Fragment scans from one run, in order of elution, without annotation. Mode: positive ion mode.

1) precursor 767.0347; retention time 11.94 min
<mz_array>115.0752 117.0905 186.1213 487.3152 496.8280 583.3985 584.3905 612.4227 642.4194 729.4763</mz_array>
<intensity_array>629 1000 576 532 597 611 637 684 687 730</intensity_array>

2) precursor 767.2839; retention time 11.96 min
<mz_array>117.0898 409.2610 438.2873 439.2783 467.3023 525.3536 526.3369 554.3646 612.4136 613.4026</mz_array>
<intensity_array>1000 556 651 561 791 625 574 590 653 529</intensity_array>

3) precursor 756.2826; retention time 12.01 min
<mz_array>117.0910 175.1329 435.2812 438.2836 467.3054 525.8517 562.3655 583.3887 641.4390 753.5087</mz_array>
<intensity_array>1000 700 587 756 648 568 610 639 634 568</intensity_array>

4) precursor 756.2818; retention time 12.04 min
<mz_array>117.0892 175.1300 291.2150 409.2702 460.3054 467.3075 554.3720 583.3934 641.4328 753.5115</mz_array>
<intensity_array>1000 702 485 448 411 501 676 408 532 575</intensity_array>

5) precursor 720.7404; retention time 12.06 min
<mz_array>409.2649 431.2792 447.2954 467.3125 496.3300 518.3396 554.3656 583.3951 679.4528 720.7418</mz_array>
<intensity_array>73 92 85 123 100 67 67 83 86 1000</intensity_array>

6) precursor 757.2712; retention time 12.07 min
<mz_array>175.1334 389.2488 409.2701 467.3126 496.3311 496.8324 533.3411 554.3675 576.3779 757.2664</mz_array>
<intensity_array>95 91 133 120 112 90 114 90 96 1000</intensity_array>

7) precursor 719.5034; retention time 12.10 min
<mz_array>409.2674 415.9420 460.3033 489.3195 518.3351 547.3650 554.3639 576.3818 583.3930 641.4343</mz_array>
<intensity_array>622 693 717 920 737 765 789 1000 809 745</intensity_array>

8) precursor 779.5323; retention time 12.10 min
<mz_array>186.1248 438.2892 519.3301 554.3777 606.3978 612.4160 670.4692 722.9931 777.5191 779.5280</mz_array>
<intensity_array>103 122 105 125 111 101 102 101 115 1000</intensity_array>

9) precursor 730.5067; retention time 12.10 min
<mz_array>409.2666 431.2732 496.8412 525.8574 583.3902 583.8908 598.8975 612.4040 627.4170 651.4333</mz_array>
<intensity_array>1000 621 614 668 626 735 650 988 982 681</intensity_array>

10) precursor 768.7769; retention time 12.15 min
<mz_array>117.0915 409.2632 439.2807 467.3096 525.3534 554.3734 583.3895 612.4092 613.3981 768.7758</mz_array>
<intensity_array>114 131 120 139 131 117 120 120 113 1000</intensity_array>

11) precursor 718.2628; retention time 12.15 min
<mz_array>186.1248 380.2438 431.2832 438.2877 460.3074 489.3122 496.3308 525.3499 547.3628 554.3771</mz_array>
<intensity_array>500 622 857 1000 814 709 829 732 695 707</intensity_array>

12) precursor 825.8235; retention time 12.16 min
<mz_array>117.0932 233.1740 307.2625 393.2177 525.3514 729.0012 737.4943 823.5591 824.1372 824.2437</mz_array>
<intensity_array>759 804 515 415 748 418 530 719 489 1000</intensity_array>

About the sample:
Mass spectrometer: maXis
Run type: blank
Method: no injection blank
Project: GFOP - Food - Plate15 grain
MassIVE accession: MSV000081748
